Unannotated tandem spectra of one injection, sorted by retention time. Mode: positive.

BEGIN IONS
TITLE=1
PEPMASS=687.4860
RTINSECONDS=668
117.0957 736
380.2497 654
389.2537 866
409.2704 866
438.2927 896
447.2958 983
467.3123 908
467.8129 485
496.3311 785
505.3372 795
525.3535 511
563.3787 753
621.4205 855
679.4614 999
END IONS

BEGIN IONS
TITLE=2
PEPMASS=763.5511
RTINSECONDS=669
117.0957 999
157.1265 534
175.1377 580
389.2537 400
409.2711 415
410.2612 410
438.2895 520
447.2954 409
467.3112 411
468.3034 463
505.3372 507
563.3776 393
737.5015 390
760.1839 433
END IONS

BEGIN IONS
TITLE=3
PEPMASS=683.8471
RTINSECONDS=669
117.0955 560
175.1372 529
380.2490 594
389.2538 860
409.2708 763
438.2916 782
447.2948 999
467.3128 836
496.3331 643
505.3376 851
563.3785 758
621.4213 799
679.4618 867
682.1322 496
END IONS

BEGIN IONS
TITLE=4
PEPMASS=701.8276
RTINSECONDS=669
117.0957 983
389.2520 828
402.2626 894
409.2704 826
431.2825 911
433.2794 815
438.2911 858
447.2951 989
460.3050 975
467.3123 801
489.3249 911
505.3375 847
621.4214 780
679.4635 999
END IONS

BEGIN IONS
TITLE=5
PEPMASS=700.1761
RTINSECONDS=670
117.0960 945
175.1375 843
431.2817 818
433.2792 872
438.2913 846
447.2952 999
460.3047 942
467.3133 759
489.3246 747
491.3217 758
505.3362 913
621.4221 816
665.4456 824
679.4623 864
END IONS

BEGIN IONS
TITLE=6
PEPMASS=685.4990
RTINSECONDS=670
117.0954 656
175.1367 467
380.2496 505
389.2543 761
409.2713 684
438.2901 709
447.2951 906
467.3122 648
496.3344 505
505.3372 816
525.3550 418
563.3784 753
621.4216 854
679.4637 999
END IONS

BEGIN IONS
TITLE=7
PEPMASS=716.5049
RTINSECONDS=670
99.0848 483
117.0956 628
395.2551 439
419.2633 454
424.2732 439
447.2974 510
496.3327 483
505.3375 526
679.4590 555
709.4759 501
713.9858 576
714.2385 999
714.4880 802
714.7390 557
END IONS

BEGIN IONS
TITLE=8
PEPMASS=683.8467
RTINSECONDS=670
117.0954 642
175.1369 523
380.2489 624
389.2541 799
409.2701 863
438.2908 870
447.2948 999
467.3118 821
496.3323 724
505.3371 828
525.3545 591
563.3793 918
621.4210 784
679.4636 953
END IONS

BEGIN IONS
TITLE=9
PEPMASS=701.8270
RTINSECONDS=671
117.0952 945
402.2609 862
409.2706 999
431.2824 956
433.2786 928
438.2899 889
447.2941 974
460.3029 933
467.3114 913
489.3232 984
505.3367 905
563.3768 849
665.4438 827
679.4619 993
END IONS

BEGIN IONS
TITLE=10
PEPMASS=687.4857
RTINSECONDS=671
117.0956 545
380.2493 597
389.2526 805
409.2692 844
438.2899 999
438.7924 453
447.2940 968
467.3113 881
496.3317 720
505.3358 796
525.3531 538
563.3777 664
621.4191 789
679.4595 947
END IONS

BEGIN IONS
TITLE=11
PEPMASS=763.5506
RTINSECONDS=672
117.0949 999
157.1259 672
175.1365 878
389.2520 647
438.2903 682
439.2813 714
447.2931 790
468.3021 688
496.3297 636
497.3229 678
505.3347 693
621.4193 615
679.4653 678
737.5027 638
END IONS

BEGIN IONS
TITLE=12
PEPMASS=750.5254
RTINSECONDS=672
117.0950 999
157.1259 696
175.1363 686
417.2661 699
438.2902 681
446.2886 923
447.2949 908
467.3116 745
475.3071 724
496.3312 674
504.3291 757
505.3357 683
621.4200 698
679.4609 682
END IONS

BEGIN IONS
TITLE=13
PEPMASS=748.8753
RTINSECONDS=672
117.0951 999
157.1259 603
175.1371 927
417.2661 540
446.2880 695
447.2932 719
475.3080 614
504.3282 563
505.3337 583
533.3483 567
563.3740 717
621.4172 559
679.4646 685
745.8438 540
END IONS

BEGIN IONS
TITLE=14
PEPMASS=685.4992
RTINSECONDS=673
117.0955 568
175.1367 460
380.2491 477
389.2527 803
409.2686 760
438.2896 761
447.2952 999
467.3116 665
496.3333 610
505.3362 877
525.3522 408
563.3786 853
621.4199 881
679.4603 941
END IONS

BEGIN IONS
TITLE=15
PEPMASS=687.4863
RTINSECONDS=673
117.0954 468
380.2482 545
389.2539 718
409.2700 852
438.2910 975
438.7920 449
447.2946 999
467.3118 802
496.3314 667
505.3366 705
525.3531 516
563.3777 638
621.4203 731
679.4618 880
END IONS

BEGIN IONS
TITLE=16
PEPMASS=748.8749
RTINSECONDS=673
99.0854 636
117.0954 999
157.1258 547
175.1373 827
389.2534 534
438.2915 596
446.2893 576
447.2951 701
504.3284 532
505.3378 641
563.3778 615
679.4625 512
695.4589 535
737.5021 643
END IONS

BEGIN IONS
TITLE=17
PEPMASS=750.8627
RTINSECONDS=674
117.0957 712
388.2454 588
389.2523 615
417.2683 599
438.2901 668
446.2888 999
447.2957 851
475.3092 693
504.3300 643
505.3364 619
533.3521 656
563.3776 651
679.4625 566
737.5054 638
END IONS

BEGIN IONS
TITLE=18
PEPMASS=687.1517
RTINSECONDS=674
117.0953 500
380.2492 541
389.2536 766
409.2695 754
438.2905 916
438.7919 443
447.2947 999
467.3113 812
496.3318 728
505.3352 816
525.3525 484
563.3773 736
621.4197 857
679.4612 917
END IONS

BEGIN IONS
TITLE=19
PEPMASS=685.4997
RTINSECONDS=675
117.0954 600
175.1367 511
380.2480 534
389.2527 720
409.2684 747
438.2901 784
447.2950 992
467.3111 800
496.3312 612
505.3361 921
525.3522 480
563.3772 842
621.4197 857
679.4617 999
END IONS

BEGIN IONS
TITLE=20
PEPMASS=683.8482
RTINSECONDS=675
117.0953 543
175.1368 429
380.2491 583
389.2531 713
409.2692 668
438.2903 859
447.2950 999
467.3110 814
496.3320 699
505.3360 812
525.3530 475
563.3778 786
621.4196 839
679.4617 901
END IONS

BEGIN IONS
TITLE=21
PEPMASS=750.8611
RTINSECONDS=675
117.0951 820
175.1364 794
409.2702 726
417.2661 999
438.2893 702
446.2873 770
447.2925 833
467.3105 752
475.3087 960
504.3279 911
505.3332 821
533.3503 709
679.4645 686
737.5012 703
END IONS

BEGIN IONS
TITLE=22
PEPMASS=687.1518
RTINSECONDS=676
117.0955 554
380.2502 630
389.2544 751
409.2704 818
438.2916 914
447.2953 999
467.3118 803
467.8146 434
496.3330 717
505.3372 803
525.3533 545
563.3787 734
621.4206 798
679.4623 964
END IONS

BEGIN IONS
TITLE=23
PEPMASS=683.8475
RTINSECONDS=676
117.0956 531
380.2491 605
389.2539 743
409.2699 822
438.2916 897
447.2946 975
467.3122 741
467.8143 390
496.3335 683
505.3369 887
525.3533 559
563.3780 786
621.4225 821
679.4630 999
END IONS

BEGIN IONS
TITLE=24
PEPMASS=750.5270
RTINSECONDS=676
117.0958 783
409.2711 798
417.2668 879
438.2918 999
446.2901 908
447.2953 903
467.3130 849
475.3097 897
504.3307 935
505.3375 944
563.3772 777
621.4199 778
679.4611 986
737.5024 857
END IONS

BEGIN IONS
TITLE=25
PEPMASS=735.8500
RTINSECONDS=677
117.0958 50
389.2531 42
395.2542 44
409.2707 47
424.2760 45
447.2965 42
453.2955 48
467.3119 46
482.3175 43
511.3391 48
621.4214 41
651.4316 39
679.4645 42
735.8399 999
END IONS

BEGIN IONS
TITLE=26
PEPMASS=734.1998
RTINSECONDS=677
117.0953 999
175.1365 740
424.2762 720
438.2922 596
447.2962 792
453.2966 644
482.3166 648
505.3375 588
563.3802 803
621.4206 614
679.4612 699
686.8077 618
687.1421 617
709.4727 640
END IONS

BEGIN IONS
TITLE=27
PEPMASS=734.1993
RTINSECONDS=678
117.0954 999
175.1373 795
409.2713 677
424.2762 784
447.2945 735
453.2947 702
482.3192 710
505.3365 683
511.3397 734
540.3588 662
621.4221 679
679.4610 757
687.1382 651
709.4737 708
END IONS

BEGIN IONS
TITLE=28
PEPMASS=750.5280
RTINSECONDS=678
117.0955 781
409.2702 847
417.2648 913
438.2928 766
446.2898 960
447.2957 999
467.3123 818
475.3104 988
504.3312 814
505.3368 766
533.3531 940
563.3787 874
679.4608 734
737.5078 895
END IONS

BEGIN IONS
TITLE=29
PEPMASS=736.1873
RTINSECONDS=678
117.0952 691
395.2543 618
409.2709 834
419.2644 682
424.2762 888
438.2928 686
447.2969 670
453.2975 999
467.3116 672
482.3166 799
511.3387 702
540.3595 654
679.4628 655
709.4763 683
END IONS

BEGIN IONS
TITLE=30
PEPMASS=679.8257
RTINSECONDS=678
117.0955 621
175.1371 680
233.1790 352
380.2509 452
389.2540 762
409.2694 725
438.2911 609
447.2962 999
467.3117 617
496.3341 506
505.3390 840
525.3555 362
563.3787 775
621.4202 845
END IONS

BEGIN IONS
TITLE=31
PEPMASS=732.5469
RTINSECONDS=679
117.0956 969
175.1375 923
389.2547 749
409.2706 735
419.2650 800
424.2761 908
438.2908 853
447.2958 994
453.2967 956
482.3188 805
511.3403 999
540.3602 829
679.4661 881
709.4725 740
END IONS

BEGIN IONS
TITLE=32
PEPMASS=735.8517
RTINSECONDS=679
117.0954 819
395.2535 704
409.2684 781
419.2618 718
424.2731 975
438.2900 953
447.2939 930
453.2959 999
482.3161 907
496.3317 702
505.3358 731
511.3357 724
679.4594 738
709.4730 723
END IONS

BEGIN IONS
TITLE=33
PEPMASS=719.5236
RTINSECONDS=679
117.0955 914
175.1366 913
389.2542 673
431.2824 769
433.2765 808
438.2903 659
447.2952 999
460.3034 826
467.3082 730
489.3264 709
496.3296 759
505.3347 795
679.4606 814
716.4906 843
END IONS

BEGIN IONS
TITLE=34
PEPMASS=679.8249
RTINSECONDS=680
117.0955 705
157.1259 388
175.1361 558
380.2491 480
389.2529 553
409.2701 545
438.2906 632
447.2947 999
467.3114 652
496.3309 481
505.3361 934
525.3564 330
563.3759 717
621.4166 622
END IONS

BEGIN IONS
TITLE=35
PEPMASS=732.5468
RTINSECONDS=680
99.0857 619
117.0949 894
175.1359 665
395.2536 631
409.2693 664
419.2629 672
424.2746 853
447.2943 657
453.2943 999
467.3098 666
482.3155 778
621.4187 656
679.4603 729
709.4725 631
END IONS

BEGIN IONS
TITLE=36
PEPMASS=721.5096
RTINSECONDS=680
117.0954 928
380.2482 702
389.2527 787
402.2640 678
409.2683 875
431.2823 939
438.2917 795
447.2924 999
460.3016 948
467.3125 791
489.3239 987
491.3202 677
518.3460 715
621.4202 788
END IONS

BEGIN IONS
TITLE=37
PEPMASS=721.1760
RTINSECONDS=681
117.0948 892
175.1360 750
389.2522 674
402.2615 711
409.2678 814
431.2814 911
433.2787 755
438.2916 713
447.2945 896
460.3025 999
467.3101 713
489.3239 884
665.4423 717
679.4625 708
END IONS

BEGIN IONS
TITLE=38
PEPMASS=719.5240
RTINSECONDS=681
117.0949 974
175.1359 892
409.2703 703
431.2810 783
433.2759 762
438.2893 800
447.2934 999
460.3033 807
467.3088 741
489.3238 902
505.3340 932
563.3753 768
665.4438 745
679.4580 913
END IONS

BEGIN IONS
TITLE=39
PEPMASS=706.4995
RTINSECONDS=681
409.2692 285
438.2876 320
447.2949 337
467.3084 323
496.3328 351
505.3347 347
563.3766 247
621.4186 264
679.4581 383
686.8052 999
687.1396 957
687.4720 617
703.2233 392
703.4747 354
END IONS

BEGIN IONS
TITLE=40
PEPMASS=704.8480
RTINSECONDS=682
447.2931 225
496.3334 222
505.3327 237
563.3782 223
621.4197 238
679.4645 237
686.8031 477
687.1387 405
701.4789 633
701.8124 999
702.1484 579
702.4830 288
702.9756 255
703.2241 384
END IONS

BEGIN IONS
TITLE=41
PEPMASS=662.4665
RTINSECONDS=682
117.0947 999
175.1367 551
381.2421 444
432.2715 475
468.3040 460
483.3080 452
490.3164 444
497.3232 480
526.3423 524
540.3591 463
541.3417 545
562.3713 507
570.3781 480
660.1864 482
END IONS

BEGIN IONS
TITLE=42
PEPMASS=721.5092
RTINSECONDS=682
117.0952 956
402.2618 731
409.2687 999
431.2822 862
433.2768 746
438.2914 989
447.2946 928
460.3037 881
467.3107 893
489.3227 878
491.3191 701
496.3313 808
505.3353 740
679.4611 705
END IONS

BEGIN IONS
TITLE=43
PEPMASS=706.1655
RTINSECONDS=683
117.0950 560
389.2520 567
409.2684 817
438.2902 822
447.2931 692
467.3093 658
496.3309 658
505.3353 676
563.3754 506
621.4201 564
679.4615 603
686.8028 999
687.1382 795
703.2255 545
END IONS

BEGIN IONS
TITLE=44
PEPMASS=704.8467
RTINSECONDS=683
389.2537 520
409.2687 508
438.2886 524
447.2942 656
467.3106 541
505.3335 574
621.4180 558
679.4606 584
686.8041 540
701.4797 690
701.8138 999
702.1472 591
702.4797 491
703.2254 620
END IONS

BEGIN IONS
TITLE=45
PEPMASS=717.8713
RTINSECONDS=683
117.0951 999
402.2590 731
409.2694 905
431.2809 857
433.2779 932
438.2889 822
447.2931 779
460.3023 956
467.3118 855
489.3236 767
505.3348 796
563.3774 735
621.4175 749
679.4597 976
END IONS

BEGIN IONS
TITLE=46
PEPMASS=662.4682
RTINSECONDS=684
117.0962 566
133.0900 999
175.1366 726
389.2444 584
410.2592 575
417.2611 515
424.2717 601
439.2816 510
447.2850 552
490.8145 610
511.3338 692
577.3783 554
621.4112 703
660.1921 582
END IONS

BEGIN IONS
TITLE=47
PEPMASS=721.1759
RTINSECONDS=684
117.0955 877
389.2538 811
402.2613 736
409.2681 999
431.2821 946
438.2917 825
447.2953 857
460.3028 888
467.3106 851
489.3237 957
496.3322 740
518.3446 698
665.4431 780
679.4606 761
END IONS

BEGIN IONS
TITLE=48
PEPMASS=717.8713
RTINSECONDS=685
117.0953 927
402.2611 775
409.2682 698
431.2817 789
433.2793 659
438.2904 755
447.2945 786
460.3030 999
489.3228 728
505.3367 730
518.3441 640
621.4203 699
665.4452 709
679.4621 771
END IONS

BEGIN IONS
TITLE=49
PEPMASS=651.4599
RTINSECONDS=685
115.0788 578
175.1351 689
381.2398 756
467.3059 656
468.3009 729
482.3189 786
504.3296 656
533.3498 702
548.3550 575
555.3651 621
598.4050 616
609.3853 591
648.4465 999
649.4278 994
END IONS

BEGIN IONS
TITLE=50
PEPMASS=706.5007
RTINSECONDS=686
117.0948 585
380.2483 723
389.2525 788
409.2692 998
438.2901 999
447.2925 922
467.3104 916
467.8127 487
496.3318 878
505.3340 893
525.3516 684
563.3774 716
621.4187 696
679.4598 979
END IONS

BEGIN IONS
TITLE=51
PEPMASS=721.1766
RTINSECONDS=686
117.0955 792
389.2520 751
409.2697 828
431.2828 992
433.2785 881
438.2894 932
447.2939 932
460.3036 999
467.3092 896
489.3234 925
496.3297 814
518.3450 880
621.4182 794
679.4614 775
END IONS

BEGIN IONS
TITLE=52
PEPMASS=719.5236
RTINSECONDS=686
117.0950 872
175.1365 731
389.2537 687
431.2812 825
433.2782 826
438.2897 779
447.2954 836
460.3022 999
467.3115 807
489.3211 724
491.3180 672
505.3343 768
665.4456 683
679.4592 724
END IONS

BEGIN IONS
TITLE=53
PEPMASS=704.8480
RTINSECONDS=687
117.0953 613
175.1367 515
380.2476 515
389.2528 761
409.2695 760
438.2901 770
447.2939 999
467.3104 767
496.3309 721
505.3361 864
525.3537 536
563.3774 695
621.4194 762
679.4623 915
END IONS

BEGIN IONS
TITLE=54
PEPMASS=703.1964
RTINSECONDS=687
175.1367 536
380.2479 687
389.2520 749
409.2690 793
438.2892 824
438.7919 503
447.2938 999
467.3118 931
496.3320 725
505.3371 798
525.3521 608
563.3774 712
621.4203 777
679.4595 845
END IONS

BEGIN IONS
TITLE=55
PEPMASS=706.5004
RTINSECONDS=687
117.0952 645
380.2479 645
389.2523 686
409.2691 917
438.2888 999
447.2937 935
467.3110 963
496.3319 827
496.8336 550
505.3350 846
525.3533 661
563.3770 791
621.4181 858
679.4600 887
END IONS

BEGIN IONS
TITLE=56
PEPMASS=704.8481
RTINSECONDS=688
117.0953 628
175.1366 565
380.2484 646
389.2528 837
409.2691 762
438.2894 863
447.2933 999
467.3095 843
496.3307 756
505.3350 889
525.3500 561
563.3769 815
621.4183 938
679.4606 856
END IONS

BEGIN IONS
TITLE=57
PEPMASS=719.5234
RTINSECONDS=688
117.0953 999
389.2522 643
402.2606 699
431.2825 838
433.2794 772
438.2903 699
447.2933 907
460.3017 828
489.3220 654
496.3306 689
505.3349 768
607.4025 676
621.4162 655
679.4592 878
END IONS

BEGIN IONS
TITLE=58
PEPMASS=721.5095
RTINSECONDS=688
380.2485 733
389.2539 775
409.2681 899
431.2806 945
433.2798 790
438.2897 888
447.2922 887
460.3010 834
467.3113 829
489.3241 999
496.3285 640
505.3348 643
621.4194 647
679.4610 710
END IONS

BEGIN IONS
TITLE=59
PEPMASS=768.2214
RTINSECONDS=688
117.0947 999
175.1366 692
446.2863 566
447.2932 724
475.3069 698
496.3332 542
504.3289 638
505.3375 545
679.4588 594
720.8265 545
721.1624 660
721.4977 640
737.5016 522
753.4911 550
END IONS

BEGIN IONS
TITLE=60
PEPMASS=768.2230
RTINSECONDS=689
99.0850 468
117.0955 999
157.1269 571
175.1362 641
380.2494 432
417.2668 417
446.2882 481
447.2925 570
475.3045 623
504.3271 504
505.3315 619
679.4570 498
721.1619 431
737.5022 559
END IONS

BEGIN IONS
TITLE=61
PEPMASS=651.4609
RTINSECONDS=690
117.0944 480
133.0899 480
373.2408 521
389.2455 636
438.2861 999
447.2912 463
489.3196 492
496.3274 695
518.3422 409
554.3698 521
554.8741 407
648.4434 685
649.1896 412
649.4287 582
END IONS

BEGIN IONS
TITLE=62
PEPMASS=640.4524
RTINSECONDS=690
117.0948 999
363.2014 758
389.2426 806
431.2770 894
447.2935 771
482.3148 841
496.3331 802
497.3185 850
504.3268 789
505.3309 828
540.3573 789
554.3776 933
627.4203 942
634.9195 754
END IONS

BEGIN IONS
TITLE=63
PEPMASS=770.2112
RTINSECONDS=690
99.0846 756
117.0949 940
175.1367 774
409.2685 791
417.2642 848
438.2911 835
446.2856 999
475.3061 776
496.3328 835
504.3282 981
505.3343 819
533.3515 917
533.8500 785
563.3766 813
END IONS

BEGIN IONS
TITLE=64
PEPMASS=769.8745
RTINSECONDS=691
99.0850 660
117.0950 999
175.1360 616
233.1771 575
409.2668 588
417.2656 634
438.2898 653
446.2860 887
447.2910 921
475.3067 768
504.3290 915
505.3333 723
533.3459 764
737.5004 760
END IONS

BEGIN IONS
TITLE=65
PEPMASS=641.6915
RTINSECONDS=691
117.0951 950
389.2452 758
431.2820 891
447.2904 638
453.2954 999
496.3331 781
511.8433 690
518.3427 605
525.3547 823
525.8511 661
540.3652 605
554.3710 677
555.3699 667
621.4073 635
END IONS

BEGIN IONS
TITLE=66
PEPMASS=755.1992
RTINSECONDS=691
117.0945 449
380.2491 418
409.2685 452
424.2722 418
438.2911 450
447.2926 412
453.2937 582
482.3142 556
496.3310 477
540.3567 432
706.1505 657
706.4860 999
706.8177 594
737.4988 398
END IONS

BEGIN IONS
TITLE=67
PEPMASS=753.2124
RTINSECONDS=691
117.0948 646
157.1259 539
175.1369 603
395.2538 426
419.2627 413
438.2900 500
447.2963 463
453.2931 458
482.3165 467
679.4581 526
706.1501 828
706.4816 999
706.8199 699
750.5106 517
END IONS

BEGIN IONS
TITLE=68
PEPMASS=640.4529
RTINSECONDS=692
117.0953 893
380.2486 685
389.2438 999
402.2577 582
409.2688 773
431.2794 833
447.2879 727
453.2938 865
460.3004 642
467.3082 858
476.2991 649
518.3448 752
621.4091 914
637.4153 631
END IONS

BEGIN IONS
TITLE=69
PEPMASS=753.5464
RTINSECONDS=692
117.0958 668
175.1363 460
389.2547 475
424.2767 665
438.2906 534
447.2973 497
453.2975 498
482.3181 494
540.3635 457
563.3790 610
679.4641 482
706.1544 999
706.4885 950
706.8251 586
END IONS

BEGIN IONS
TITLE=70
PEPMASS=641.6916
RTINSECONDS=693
117.0940 39
133.0891 50
389.2593 43
402.2622 42
438.7952 49
460.3025 44
467.3073 60
467.8064 41
496.3281 78
496.8301 48
525.3599 54
563.3726 43
639.3940 46
641.6833 999
END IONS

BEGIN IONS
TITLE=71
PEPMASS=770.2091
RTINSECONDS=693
388.2447 742
409.2694 793
417.2682 790
438.2931 915
446.2879 883
447.2930 805
467.3123 951
475.3088 999
496.3350 813
504.3297 934
505.3369 785
679.4639 746
706.4874 904
737.5016 906
END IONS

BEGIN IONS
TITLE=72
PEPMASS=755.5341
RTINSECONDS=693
117.0950 768
424.2745 856
438.2931 786
447.2966 652
453.2971 895
467.3114 698
482.3162 836
496.3333 617
511.3404 830
525.3547 694
706.1558 790
706.4864 999
706.8231 890
737.5029 729
END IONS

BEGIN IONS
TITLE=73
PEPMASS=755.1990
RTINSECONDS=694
117.0960 39
175.1378 36
395.2536 39
424.2754 46
438.2908 49
447.2964 44
453.2956 57
482.3157 50
679.4645 41
706.1550 39
706.4893 57
706.8235 37
737.5039 48
755.1877 999
END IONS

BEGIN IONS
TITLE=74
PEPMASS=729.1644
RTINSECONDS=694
706.1539 999
706.4883 956
706.8232 713
707.1573 340
707.4950 134
707.8230 46
725.5018 266
725.8367 330
726.1713 231
726.5049 117
726.8409 57
727.4752 48
END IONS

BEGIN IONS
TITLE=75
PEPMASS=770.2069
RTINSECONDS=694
117.0952 86
380.2508 48
409.2714 63
438.2894 62
446.2897 82
467.3145 56
475.3108 61
504.3299 72
505.3402 46
533.3495 59
621.4185 47
679.4644 45
737.5059 49
770.1982 999
END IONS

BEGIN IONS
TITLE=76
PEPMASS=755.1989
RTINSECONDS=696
117.0953 940
175.1358 660
395.2538 827
409.2666 797
424.2751 887
438.2903 897
447.2918 678
453.2969 881
467.3107 787
482.3182 999
540.3572 661
563.3759 747
706.4896 775
737.4999 813
END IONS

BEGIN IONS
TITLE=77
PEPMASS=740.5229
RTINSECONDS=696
117.0949 843
409.2703 718
431.2833 643
438.2890 648
447.2946 669
460.3033 731
467.3107 999
489.3238 757
505.3370 740
621.4202 687
679.4639 764
720.8282 685
721.1610 726
737.4991 770
END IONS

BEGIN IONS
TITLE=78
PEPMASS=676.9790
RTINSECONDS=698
117.0957 999
186.1290 479
381.2412 563
410.2619 586
468.3042 531
489.3302 609
496.3351 720
504.3318 622
584.3906 507
642.4326 550
674.4547 607
674.6984 714
674.9545 592
675.4526 494
END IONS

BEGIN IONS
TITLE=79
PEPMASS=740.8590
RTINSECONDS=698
117.0956 819
389.2538 596
402.2617 638
409.2739 945
431.2829 762
438.2939 965
447.2997 746
460.3054 769
460.8043 629
467.3126 738
489.3231 852
518.3504 644
679.4633 719
737.5039 999
END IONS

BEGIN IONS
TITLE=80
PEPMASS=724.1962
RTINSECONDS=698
175.1378 138
389.2534 107
409.2719 109
438.2893 127
447.2974 164
496.3387 112
706.1574 501
706.4890 393
706.8254 242
720.8296 641
721.1654 999
721.5013 651
721.8354 337
722.2305 109
END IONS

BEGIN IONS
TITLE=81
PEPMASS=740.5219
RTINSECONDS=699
117.0957 49
409.2732 43
431.2845 54
438.2942 41
447.2969 45
460.3047 64
467.3105 53
489.3266 61
496.3329 43
518.3480 41
621.4240 41
679.4633 41
737.5029 57
740.5132 999
END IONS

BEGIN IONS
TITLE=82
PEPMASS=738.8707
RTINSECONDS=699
117.0965 848
175.1378 908
233.1786 830
402.2630 779
431.2842 799
433.2826 721
438.2929 846
447.2976 777
467.3120 999
489.3255 737
496.3347 803
518.3441 735
621.4228 761
679.4636 763
END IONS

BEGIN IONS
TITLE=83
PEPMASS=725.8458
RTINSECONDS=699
380.2500 69
389.2541 60
409.2723 82
438.2940 110
447.2960 85
467.3124 99
467.8148 65
496.3337 89
505.3388 65
679.4608 82
706.1548 251
706.4887 232
706.8256 181
725.8373 999
END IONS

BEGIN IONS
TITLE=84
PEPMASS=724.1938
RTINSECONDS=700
117.0956 291
409.2714 346
438.2921 355
447.2945 377
467.3125 436
496.3358 389
505.3403 324
679.4630 382
706.1543 750
706.4908 583
720.8336 707
721.1665 999
721.4999 788
721.8351 437
END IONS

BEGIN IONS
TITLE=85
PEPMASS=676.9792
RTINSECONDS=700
117.0959 999
133.0894 645
233.1774 586
410.2573 582
447.2916 668
467.3141 691
475.3065 801
489.3227 584
525.3551 702
526.3453 573
554.3661 655
555.3630 890
674.4520 731
675.4472 706
END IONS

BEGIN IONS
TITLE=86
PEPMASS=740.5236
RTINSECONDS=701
117.0952 922
389.2512 712
402.2611 765
409.2691 943
431.2814 878
433.2804 772
438.2903 999
447.2938 852
460.3030 969
467.3101 869
489.3234 856
496.3320 695
679.4600 795
737.5002 909
END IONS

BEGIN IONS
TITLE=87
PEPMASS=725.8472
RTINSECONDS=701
380.2489 422
389.2532 478
409.2681 598
438.2911 730
447.2957 567
467.3109 685
496.3312 586
496.8354 396
505.3350 409
621.4203 498
679.4595 506
706.1523 832
706.4877 999
706.8193 522
END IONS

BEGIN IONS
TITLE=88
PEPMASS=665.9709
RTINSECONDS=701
87.0493 670
115.0790 687
158.9686 689
226.9540 999
438.2874 872
467.3141 672
468.3045 771
475.3094 825
496.3319 753
497.3220 882
554.3722 670
663.4424 940
663.7005 940
663.9413 793
END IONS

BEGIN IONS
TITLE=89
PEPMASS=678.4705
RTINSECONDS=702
99.0849 311
117.0941 462
133.0904 326
410.2594 401
460.3015 387
467.3142 309
489.3195 404
496.3284 382
518.3392 394
526.3364 340
554.3784 329
641.4377 339
675.4467 366
676.9635 999
END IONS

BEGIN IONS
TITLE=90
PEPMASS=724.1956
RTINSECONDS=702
117.0950 765
389.2531 682
409.2686 910
438.2894 838
447.2932 838
467.3106 999
467.8114 605
496.3306 918
505.3351 874
525.3522 611
563.3771 683
621.4169 737
679.4603 832
721.1599 637
END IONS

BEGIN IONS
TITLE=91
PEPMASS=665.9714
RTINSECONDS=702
117.0956 938
175.1360 804
226.9535 943
438.2910 989
447.2878 815
467.3130 883
468.3028 797
475.3033 871
496.3272 822
505.3304 843
511.3386 797
525.3523 999
541.3478 807
583.3954 999
END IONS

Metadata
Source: Mus musculus
MS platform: impact
Study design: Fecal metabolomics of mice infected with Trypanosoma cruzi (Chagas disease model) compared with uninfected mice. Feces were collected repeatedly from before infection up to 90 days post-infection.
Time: day 0 post-infection
Material: feces
Treatment: uninfected control
Health: healthy
Extract: 50% methanol
Infection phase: pre
Latitude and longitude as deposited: 32.84 N, 117.26 W
Method: LC-MS C18 positive ESI, maXis Impact
